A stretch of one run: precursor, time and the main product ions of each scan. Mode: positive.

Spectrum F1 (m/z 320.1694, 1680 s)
100.0470,999
100.1283,64
101.9005,76
113.9171,95
121.0955,212
126.0619,127
135.0771,107
142.0782,301
142.1319,48
151.9034,184
166.0238,38
168.0956,38
187.8526,40
194.8681,39
198.8849,159
198.9386,52
223.0583,385
224.8787,121
232.8930,524
258.8661,203
271.7429,33
311.1662,80

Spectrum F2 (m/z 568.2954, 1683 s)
100.0468,999
101.0486,107
143.0704,131

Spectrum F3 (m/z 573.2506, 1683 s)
138.9630,9
197.0728,10
235.0864,15
253.0996,45
271.1125,80
272.1197,15
325.1159,13
340.9894,10
343.1337,383
344.1336,59
344.2218,20
364.7908,25
369.1498,12
457.1970,17
458.1959,14
474.7258,9
485.1829,47
501.2259,125
502.2386,54
503.2241,23
529.2213,26
573.2464,999

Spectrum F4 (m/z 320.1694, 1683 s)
100.0463,999
114.0999,114
114.1468,43
117.0643,252
117.1563,44
122.9572,173
125.0606,366
127.8564,51
128.9275,75
130.8680,140
132.9659,118
142.9558,366
145.0227,164
146.9296,107
152.9038,57
152.9561,43
154.8914,166
164.9131,64
189.0991,83
204.8501,60
220.9199,87
241.2113,39

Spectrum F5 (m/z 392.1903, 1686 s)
100.0434,999
102.9368,146
170.9085,256
173.0362,168
180.9615,338
185.1218,247
202.8924,518
214.8495,227
214.9005,59
215.8801,55
218.8586,70
220.1676,320
221.1080,122
230.8680,64
261.8991,149
262.0437,79
277.1085,230
300.0757,47
300.8739,276
302.7790,46
332.3449,53
378.0490,118

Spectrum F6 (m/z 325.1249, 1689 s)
109.0981,812
112.9235,294
119.0406,401
120.9039,78
125.0541,291
126.8740,999
127.0110,95
127.8761,611
134.9074,157
146.9776,68
147.8535,150
153.0706,264
161.9049,577
187.8726,875
202.9088,122
209.2501,117
220.9131,565
259.1801,68
281.8513,176
292.7310,90
301.9624,79
309.8214,93

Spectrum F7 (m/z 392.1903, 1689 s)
100.0465,999
107.0799,416
117.0556,657
135.0453,458
143.0677,191
154.9139,86
161.0518,237
165.0731,119
170.9249,153
170.9547,118
184.9143,214
189.8712,421
196.8416,99
204.8591,196
212.8994,255
213.0562,194
214.8569,235
222.8744,127
240.8537,184
249.8615,88
304.8419,87
305.1658,130

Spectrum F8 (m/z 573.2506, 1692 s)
112.8920,10
159.0519,22
165.0902,20
188.1214,9
253.0973,21
271.1196,53
272.1245,22
284.8898,22
288.9949,10
325.1240,13
343.1375,294
344.1358,94
345.1405,11
385.1638,16
429.1807,9
430.2304,9
432.7584,17
485.2428,26
501.2254,96
502.2282,54
517.2297,10
573.2498,999

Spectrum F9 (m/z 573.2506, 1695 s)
133.1452,13
188.1473,15
267.0915,14
271.1156,57
319.1235,13
321.1265,16
325.1225,40
343.1335,299
344.1373,122
345.1366,31
408.8148,16
413.1859,10
414.1702,10
429.1986,21
485.1910,16
501.2248,112
502.2263,48
503.2319,35
515.1940,11
519.2333,13
568.2276,12
573.2475,999

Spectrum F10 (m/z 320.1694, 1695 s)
100.0474,999
100.0995,27
100.1286,24
101.0472,121
112.8607,55
112.9656,124
118.9261,36
123.9422,98
125.0589,159
128.8710,63
128.9242,92
140.9097,129
171.8823,58
176.9025,171
176.9306,79
184.9098,47
192.9806,67
194.1517,31
202.9080,40
203.1903,29
214.8497,25
220.8999,138

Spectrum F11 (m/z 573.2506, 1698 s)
100.0456,13
209.0669,21
253.0906,34
259.8633,12
271.1065,41
272.1182,10
289.1126,14
325.1205,33
326.1197,27
343.1346,374
344.1375,27
344.7620,12
345.1482,14
409.8405,10
429.2170,13
430.2095,19
461.0287,11
501.2198,231
502.2330,64
569.5972,10
570.2386,11
573.2486,999

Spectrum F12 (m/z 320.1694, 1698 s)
100.0443,678
100.0851,151
122.9805,193
125.0561,999
126.0669,321
130.8860,278
131.0794,283
139.0609,231
140.9455,500
147.8960,238
155.9150,206
160.1304,174
190.8221,143
198.9264,122
205.1024,421
235.8450,644
254.0634,130
255.9726,174
275.2111,131
279.0016,120
298.7600,152
302.7549,157

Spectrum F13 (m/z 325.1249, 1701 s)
103.0539,999
107.0503,476
111.1433,138
112.0396,246
115.8397,150
142.9914,135
145.0807,132
152.9039,391
157.0632,169
158.0719,136
171.8669,157
176.8844,393
178.0744,197
200.9148,427
211.0643,368
216.2035,225
218.1734,131
219.8084,132
220.9068,358
227.1411,197
229.7899,133
306.8660,508

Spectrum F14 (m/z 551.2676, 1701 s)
100.0464,999
100.0991,181
123.1131,165
140.8835,276
163.1102,163
164.1079,195
186.9175,242
202.1052,437
207.1136,123
253.0929,69
254.1735,117
259.0686,256
260.8604,133
263.8117,105
280.1502,180
293.8769,253
353.1004,86
354.1533,59
393.1864,276
437.1914,66
459.7376,142
520.2153,133

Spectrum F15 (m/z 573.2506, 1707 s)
172.0862,12
176.0728,10
253.1015,38
269.1014,16
270.0918,22
271.1124,30
325.1203,17
326.1206,16
343.1357,244
344.1371,83
345.1436,37
350.7847,9
353.7961,10
455.2009,18
457.2026,17
485.1923,22
486.1984,34
501.2272,134
502.2426,38
503.2268,14
571.6932,11
573.2489,999

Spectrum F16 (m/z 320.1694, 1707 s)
100.0454,999
111.0474,36
114.0861,285
114.8802,84
122.9195,36
132.9185,92
136.1098,45
140.9571,47
143.0777,119
144.9091,195
146.9691,126
152.9038,62
158.9169,61
162.9705,72
184.9006,53
202.9039,131
234.1132,61
246.8219,83
253.8088,148
260.1057,55
260.1397,40
278.1450,79

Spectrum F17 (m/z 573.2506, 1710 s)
100.0442,17
172.0577,14
237.2035,10
238.1540,14
256.0314,8
261.1268,36
271.1173,24
272.1259,9
272.8275,8
273.1617,24
325.1259,9
343.1338,377
344.1393,51
360.3065,10
416.1862,28
429.2077,23
457.2122,18
458.2584,13
485.2052,10
501.2216,134
502.1476,17
573.2462,999

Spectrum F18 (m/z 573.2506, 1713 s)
121.0948,18
125.0958,11
184.0723,33
253.0981,14
254.0964,23
271.1076,44
272.1174,32
277.0940,32
289.1232,52
325.1230,68
335.8305,23
343.1330,458
344.1384,24
345.1282,16
419.2101,11
485.2039,37
486.1970,21
501.2267,111
502.2353,58
502.3294,12
504.2268,16
573.2488,999

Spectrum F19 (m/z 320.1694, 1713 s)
100.0477,999
107.0999,107
109.0682,32
109.0954,360
110.9300,56
122.9481,200
123.0749,181
125.0571,205
125.0861,54
139.1313,71
140.0659,95
140.9290,78
147.9103,36
148.9742,48
160.0726,111
161.8833,115
184.8838,80
193.8679,130
194.8700,107
197.0935,49
202.8676,92
214.8492,151

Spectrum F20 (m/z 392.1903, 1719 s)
100.0454,999
102.0638,296
107.0052,150
128.1019,52
135.0765,90
135.1092,58
149.0153,344
152.8919,187
159.0150,153
183.0116,45
185.9914,79
189.0278,127
197.0676,132
214.8487,261
224.9552,207
227.0489,299
233.0992,78
241.9323,48
242.0486,272
320.8408,188
320.9570,55
380.7285,145

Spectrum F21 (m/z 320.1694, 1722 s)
100.0496,999
104.9340,204
107.0079,119
110.0359,239
111.0379,341
114.0852,231
114.1272,184
125.1084,102
132.8852,53
134.8950,89
143.0974,49
143.8773,172
156.9335,45
159.0335,72
170.9136,172
194.0996,180
198.9269,271
199.0105,48
202.9068,420
214.8611,228
236.1244,95
261.0570,127

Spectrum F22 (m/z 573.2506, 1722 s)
160.9903,14
177.0873,10
184.0690,11
195.0527,9
227.1261,19
253.0853,19
254.1037,18
269.0897,17
271.1079,76
283.0915,15
289.1289,10
325.1203,41
343.1353,266
344.1271,36
414.1774,21
421.1217,12
458.1618,11
485.1848,28
501.2325,114
502.2357,48
571.0123,13
573.2482,999

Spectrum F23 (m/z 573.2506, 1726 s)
121.0511,16
203.0680,18
213.0867,18
253.0972,28
271.1019,64
272.1234,33
289.1289,16
293.1081,15
325.1234,13
326.1208,13
343.1356,242
343.3931,11
344.1370,110
345.0437,10
345.1368,21
369.1549,9
429.2175,10
457.2028,20
485.1853,47
501.2241,153
502.2267,56
573.2487,999

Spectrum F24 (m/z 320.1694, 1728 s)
100.0481,999
100.1142,62
125.0620,664
134.9059,196
140.9390,167
143.0286,321
144.9098,69
152.1365,54
154.0770,72
156.0681,350
171.0757,151
172.8539,97
173.1141,152
176.0842,108
192.1411,85
197.8497,163
202.9029,176
220.9105,181
224.8955,66
228.8719,60
238.8651,56
266.8954,48

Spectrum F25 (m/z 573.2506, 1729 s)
101.0510,13
103.0351,32
110.0231,16
225.1223,19
228.0620,10
253.1003,26
269.1708,12
271.1084,39
272.1096,18
343.1331,339
344.1406,95
345.1419,21
429.2055,11
451.1832,9
457.1734,9
497.1953,12
501.2318,136
501.3494,9
502.2314,87
503.2252,20
503.6130,11
573.2493,999

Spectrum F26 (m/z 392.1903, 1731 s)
100.0469,999
112.8847,248
136.9267,150
146.9350,55
157.8669,90
173.0865,103
181.0947,120
192.8657,136
216.9151,238
216.9806,35
220.0026,65
220.8467,105
220.9221,79
232.8668,286
242.7992,139
254.1135,37
255.0795,35
261.1280,50
287.0826,31
307.7302,35
311.1414,65
333.1691,35

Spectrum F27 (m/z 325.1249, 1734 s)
102.9764,158
121.0954,323
124.1099,61
125.0765,321
136.9094,200
138.8901,147
139.9182,104
152.1355,52
156.8635,476
156.9527,62
159.0743,113
163.0100,121
176.9288,146
202.9033,999
216.0881,55
226.0738,78
244.8781,121
244.9291,54
249.0716,164
252.8603,52
291.2368,52
301.8636,69

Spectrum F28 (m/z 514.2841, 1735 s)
100.0209,81
100.0481,391
103.0369,212
103.1120,71
117.0581,192
117.9583,54
158.9569,75
161.0755,71
170.9277,72
183.1091,147
209.8397,454
224.2353,70
231.8602,402
235.1065,51
266.9911,272
271.1064,88
322.1301,999
322.3497,60
389.1064,274
391.7923,194
482.4113,81
497.2294,144

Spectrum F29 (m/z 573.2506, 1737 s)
135.1115,25
184.0663,17
206.0139,23
219.0830,14
229.1421,20
256.9992,25
269.0889,17
271.1181,100
343.1343,487
344.1374,41
356.1271,26
363.0900,13
429.2247,20
457.2060,13
485.1878,19
486.2046,17
501.2315,211
501.9175,13
502.2186,43
528.0375,15
529.2318,32
573.2514,999

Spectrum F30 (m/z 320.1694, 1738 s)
100.0462,999
100.9563,166
104.8870,121
112.9683,110
119.0832,290
125.0519,220
133.9254,212
141.8854,120
142.9987,165
143.0477,101
143.9076,124
144.8998,121
152.8972,280
172.8582,158
183.1302,172
184.8921,506
218.8528,84
220.9166,185
244.8852,102
262.9216,99
282.7988,112
313.0845,111

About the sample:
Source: Homo sapiens
Acquired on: 6530 QTOF
Time: 0 h
Study: sildenafil human invitro metabolites as time
Repository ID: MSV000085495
